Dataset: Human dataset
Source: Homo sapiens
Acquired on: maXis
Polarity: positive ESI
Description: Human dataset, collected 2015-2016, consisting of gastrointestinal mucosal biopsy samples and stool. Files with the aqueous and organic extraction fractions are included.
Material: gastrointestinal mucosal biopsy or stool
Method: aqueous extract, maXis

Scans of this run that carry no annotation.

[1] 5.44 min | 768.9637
104.052 20
110.070 25
120.080 29
129.102 100
136.075 32
159.090 15
186.121 18
187.145 25
209.092 19
215.138 19
260.105 33
358.151 17
373.188 18
732.949 16

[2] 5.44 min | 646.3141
110.072 26
120.081 23
136.076 34
173.134 24
202.125 25
206.100 22
229.149 39
251.120 100
252.122 43
253.115 40
279.114 65
392.198 20
644.010 41
644.322 22

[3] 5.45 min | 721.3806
110.071 29
120.081 79
129.102 56
132.101 16
136.075 31
169.096 16
171.112 100
191.117 30
197.128 17
226.152 16
233.150 34
242.147 49
260.086 16
288.134 21

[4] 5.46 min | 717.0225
104.052 34
110.071 54
120.080 82
129.067 26
129.101 100
136.075 38
159.091 43
160.076 34
171.111 51
183.113 27
201.124 41
205.100 33
217.136 39
261.089 34

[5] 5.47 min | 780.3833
110.071 25
129.102 76
136.075 100
141.104 32
159.092 26
169.134 22
170.060 32
185.092 27
187.145 22
201.121 29
213.086 26
214.118 23
215.140 23
226.154 50

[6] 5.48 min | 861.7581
110.071 56
120.080 58
129.101 36
147.112 28
181.105 28
209.102 36
248.158 67
337.195 69
365.190 57
408.232 31
436.226 56
446.258 79
447.259 20
861.760 100

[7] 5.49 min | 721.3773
102.054 38
110.070 34
120.081 86
129.100 60
136.075 100
159.091 44
171.111 87
187.141 28
217.141 31
226.153 40
227.099 28
242.148 30
309.151 25
368.213 25

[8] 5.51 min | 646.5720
110.071 60
120.080 52
129.102 24
136.075 100
147.112 25
209.102 31
248.159 53
266.123 34
282.143 21
337.195 31
349.204 25
365.191 28
446.257 59
622.291 34

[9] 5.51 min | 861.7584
110.070 98
120.080 47
129.101 42
147.111 29
181.103 31
209.102 42
248.158 66
337.195 65
365.190 62
408.233 29
436.227 48
446.258 83
622.287 25
861.760 100

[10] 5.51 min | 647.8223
110.071 57
120.080 49
130.085 19
136.075 100
147.112 24
171.111 18
209.102 28
248.159 47
266.123 29
337.195 30
365.190 28
436.226 20
446.258 58
622.289 34

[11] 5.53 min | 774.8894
110.071 45
120.080 36
129.101 61
130.065 27
132.080 22
136.075 75
147.113 20
159.090 100
169.135 20
173.127 23
186.124 25
214.115 22
226.114 20
248.160 24

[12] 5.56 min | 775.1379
110.072 29
119.051 25
120.081 57
129.101 50
136.076 100
159.091 58
187.109 22
201.119 31
209.093 26
211.107 22
226.117 39
226.156 31
256.131 23
298.177 24

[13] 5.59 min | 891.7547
111.055 30
129.100 100
130.065 28
136.075 52
141.102 41
159.078 46
186.125 38
199.073 29
207.112 34
358.137 29
424.142 31
469.164 33
760.886 33
877.931 54

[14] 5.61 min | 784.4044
102.053 34
110.072 100
120.080 52
129.102 79
146.116 44
157.097 29
159.090 56
187.071 26
187.146 32
217.150 31
254.151 28
283.139 47
304.185 39
630.298 26

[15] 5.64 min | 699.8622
120.082 43
129.101 49
136.074 65
143.115 73
159.090 100
183.145 33
187.142 34
215.135 47
217.136 38
226.151 43
248.161 30
312.157 33
402.233 57
406.191 32

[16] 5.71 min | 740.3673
110.071 45
120.079 39
129.069 43
129.102 28
136.076 79
185.060 26
199.105 41
230.152 26
248.158 37
258.109 100
265.112 28
314.091 27
344.174 28
428.240 31

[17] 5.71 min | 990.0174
129.102 100
199.104 29
226.115 31
240.098 37
246.180 28
258.106 92
315.166 29
329.182 29
357.175 95
358.180 24
428.213 56
429.216 32
606.286 27
990.017 93

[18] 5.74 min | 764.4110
102.054 35
110.073 43
116.060 31
120.080 40
129.101 100
136.075 36
155.082 26
157.093 26
183.118 30
187.140 32
201.121 39
209.099 36
465.236 26
731.392 26

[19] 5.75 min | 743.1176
110.071 64
120.080 83
129.103 100
136.076 48
159.090 66
171.111 31
173.125 35
181.098 33
185.093 37
199.106 36
201.123 36
203.103 33
243.136 33
318.167 79

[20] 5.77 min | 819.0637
110.071 20
120.080 33
171.112 20
199.107 37
203.103 11
209.101 13
221.112 19
282.144 15
300.154 18
318.165 100
319.168 17
337.197 19
365.192 23
436.229 18

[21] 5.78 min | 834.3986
110.071 30
120.081 49
129.102 56
136.077 100
159.091 42
183.116 23
186.090 22
217.131 22
226.154 23
302.106 25
316.113 23
365.199 22
474.249 22
575.297 31

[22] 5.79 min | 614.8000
110.073 54
120.080 100
121.082 24
136.074 33
199.109 30
207.111 36
209.100 22
221.110 28
258.111 40
282.137 21
318.164 51
337.162 26
337.193 42
366.189 22

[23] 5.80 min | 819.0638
110.071 28
120.080 44
171.112 35
199.106 49
221.113 27
282.143 19
300.153 16
318.164 100
319.170 15
337.197 24
365.191 28
408.233 15
436.227 26
465.232 14

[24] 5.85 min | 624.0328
393.969 3
413.975 2
455.985 2
475.992 3
477.988 5
540.004 11
558.016 4
622.029 100
624.032 2

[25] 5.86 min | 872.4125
120.082 36
129.102 100
130.066 30
136.075 75
137.078 34
155.082 37
159.090 45
169.132 31
186.127 31
195.073 31
199.177 35
260.105 54
276.133 44
652.333 31

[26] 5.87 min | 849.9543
120.080 91
129.101 60
136.076 100
159.089 52
168.079 35
171.148 27
173.128 28
199.112 29
219.144 27
227.172 86
268.164 40
326.244 59
327.242 31
394.190 27

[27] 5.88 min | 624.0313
393.970 3
413.975 2
455.987 3
475.991 4
477.987 4
540.004 12
558.017 4
622.029 100
624.032 2

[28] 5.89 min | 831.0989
120.081 92
129.101 100
136.075 84
155.080 28
159.090 33
169.100 29
173.088 31
211.136 28
226.118 30
240.131 28
243.133 56
301.166 33
431.202 28
710.307 27

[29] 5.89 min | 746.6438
110.069 24
120.082 50
129.102 77
130.066 32
136.075 100
159.090 40
169.134 28
185.128 24
197.125 33
199.106 34
229.123 26
240.131 35
242.185 26
244.132 26

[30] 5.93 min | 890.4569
110.071 22
120.081 59
127.086 23
129.102 100
136.075 53
159.086 41
199.182 63
213.084 24
215.145 21
227.176 71
274.138 41
326.243 32
407.154 21
471.325 21

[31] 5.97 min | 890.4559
110.068 27
120.080 100
129.101 57
136.077 53
159.092 32
186.078 26
197.127 25
199.180 46
200.182 27
204.088 29
227.173 74
274.137 23
326.237 23
586.305 23

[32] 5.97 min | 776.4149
110.070 47
120.081 91
129.101 100
130.062 43
136.075 100
169.096 28
171.115 35
186.083 31
199.105 31
201.122 31
215.144 28
233.162 42
240.134 48
355.157 28

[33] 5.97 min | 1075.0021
136.074 47
159.088 49
226.119 48
242.113 78
313.186 41
341.178 88
342.183 43
442.225 41
470.224 42
541.258 100
683.331 50
684.331 39
865.392 41
994.435 40

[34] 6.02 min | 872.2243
120.081 51
129.102 80
131.081 76
136.074 100
157.097 37
159.088 59
173.126 43
201.123 45
240.100 32
245.075 30
344.683 35
412.215 43
687.355 56
688.350 34

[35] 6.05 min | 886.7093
129.101 20
136.075 26
171.147 16
199.143 21
199.181 51
213.086 17
226.151 23
227.174 100
228.176 21
284.125 21
326.242 53
425.311 23
471.326 23
578.814 17

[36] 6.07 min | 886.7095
120.081 13
136.076 17
171.148 14
199.179 63
213.087 15
226.154 23
227.174 100
228.176 15
284.124 23
326.242 52
327.247 13
471.326 21
578.313 14
773.430 14

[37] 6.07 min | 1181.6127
120.081 29
199.180 43
204.090 26
211.149 23
213.159 25
227.174 100
228.178 27
326.243 37
425.311 24
471.319 25
489.308 31
578.313 24
773.424 34
1181.602 29

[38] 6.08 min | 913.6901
110.070 47
120.080 49
129.103 91
136.075 86
159.091 92
166.061 70
171.079 46
183.145 49
220.106 94
237.133 100
270.104 49
417.711 46
418.213 48
451.260 67

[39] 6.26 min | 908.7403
120.080 39
129.102 71
130.065 39
136.075 100
159.080 70
159.088 51
169.097 37
171.113 45
173.091 40
225.092 37
355.170 58
359.197 38
412.215 36
834.419 56

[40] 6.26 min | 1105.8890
129.100 18
199.178 36
213.157 19
227.174 100
228.175 25
244.163 18
284.134 17
326.242 39
376.216 18
425.305 17
489.310 20
546.260 23
588.370 23
928.453 28

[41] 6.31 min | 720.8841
110.071 36
120.080 55
129.101 100
141.103 57
169.097 59
215.138 20
216.135 22
221.131 25
226.117 24
261.158 22
270.142 29
298.140 26
397.207 20
498.249 29

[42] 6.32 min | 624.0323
331.953 2
351.959 2
393.969 5
413.976 3
415.971 3
455.986 4
475.991 5
477.989 7
540.006 15
558.014 5
622.029 100
624.033 2

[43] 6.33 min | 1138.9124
120.079 24
129.099 32
136.075 28
199.179 45
227.176 100
228.176 45
326.242 91
327.244 22
343.230 26
425.307 67
475.289 28
560.377 22
588.379 30
1027.521 37

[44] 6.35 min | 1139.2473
110.070 27
129.101 52
159.092 37
199.180 46
227.175 100
263.140 24
326.242 59
327.245 31
343.233 24
425.310 36
426.311 25
489.304 32
588.376 27
1027.521 27

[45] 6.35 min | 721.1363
102.055 23
110.071 31
120.080 40
129.102 100
136.077 26
141.101 26
169.096 50
171.073 21
201.084 20
213.084 24
216.132 30
298.138 22
397.206 31
405.217 22

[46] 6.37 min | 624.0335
393.970 3
413.976 2
455.987 2
475.992 4
477.988 5
540.006 11
558.015 4
622.030 100
624.033 2

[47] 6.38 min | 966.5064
120.081 85
129.101 91
136.075 44
159.089 35
199.179 77
227.174 90
228.171 40
243.132 31
244.092 32
312.223 32
326.241 100
327.246 35
425.308 54
489.309 27

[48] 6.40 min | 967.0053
120.080 50
129.102 49
136.075 16
199.181 37
216.101 15
227.175 100
228.176 24
326.242 85
327.247 18
397.314 21
425.310 37
475.292 16
588.372 21
589.382 17

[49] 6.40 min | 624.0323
393.970 2
455.986 2
475.992 3
477.988 5
540.004 11
558.015 4
622.030 100
624.033 2

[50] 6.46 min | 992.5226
102.055 25
110.070 26
120.081 100
129.102 75
199.179 22
207.115 22
213.092 26
227.172 23
228.169 24
243.133 20
245.126 20
257.198 21
373.168 20
603.378 21

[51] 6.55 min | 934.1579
110.070 90
120.081 90
129.103 100
136.076 78
159.089 47
186.131 38
200.138 34
201.123 47
213.086 37
226.152 33
229.116 35
237.129 34
240.133 33
259.094 40

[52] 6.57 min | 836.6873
102.054 49
110.070 47
120.080 73
129.102 100
136.075 68
159.091 71
187.143 32
189.089 29
199.107 56
213.087 30
217.083 41
226.119 34
227.100 39
325.219 31

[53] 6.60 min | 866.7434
110.071 30
120.081 25
129.102 100
136.075 38
159.089 15
169.097 16
195.107 15
199.109 16
215.139 19
216.100 21
226.115 19
230.112 15
240.134 15
241.082 21

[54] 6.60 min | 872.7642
102.056 32
120.080 56
129.102 100
130.061 39
136.075 75
137.076 48
159.089 37
187.067 33
187.107 28
187.143 28
215.141 40
228.102 29
233.162 30
623.829 35

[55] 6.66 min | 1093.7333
110.070 43
120.079 67
129.101 100
136.076 72
216.096 31
237.134 46
254.154 45
259.113 30
350.212 39
648.309 29
697.363 32
713.150 28
823.503 32
1028.563 32

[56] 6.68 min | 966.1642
110.070 39
120.080 63
129.101 100
136.077 100
171.075 33
213.088 40
226.117 38
227.100 37
244.092 31
258.142 30
356.143 32
477.244 44
578.305 31
716.435 37

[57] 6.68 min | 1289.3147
120.080 85
129.102 86
136.075 100
186.080 35
191.116 58
231.098 34
240.095 35
244.086 41
284.121 53
622.016 34
631.818 43
650.348 36
656.341 40
731.390 35

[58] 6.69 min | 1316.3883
110.071 27
120.081 100
129.102 65
136.075 37
185.133 28
189.122 35
191.114 25
200.100 31
249.161 26
266.158 30
284.125 61
581.281 26
656.839 30
684.860 28

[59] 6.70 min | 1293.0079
110.070 40
120.080 100
121.085 28
129.103 96
136.076 44
185.166 32
189.120 33
200.136 31
211.142 32
226.116 33
284.121 80
677.872 29
761.403 28
804.069 38

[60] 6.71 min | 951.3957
101.068 34
120.079 60
129.102 100
136.076 89
157.096 43
185.090 37
195.118 36
199.111 33
212.103 38
217.137 41
243.129 36
294.179 39
312.152 34
382.704 33
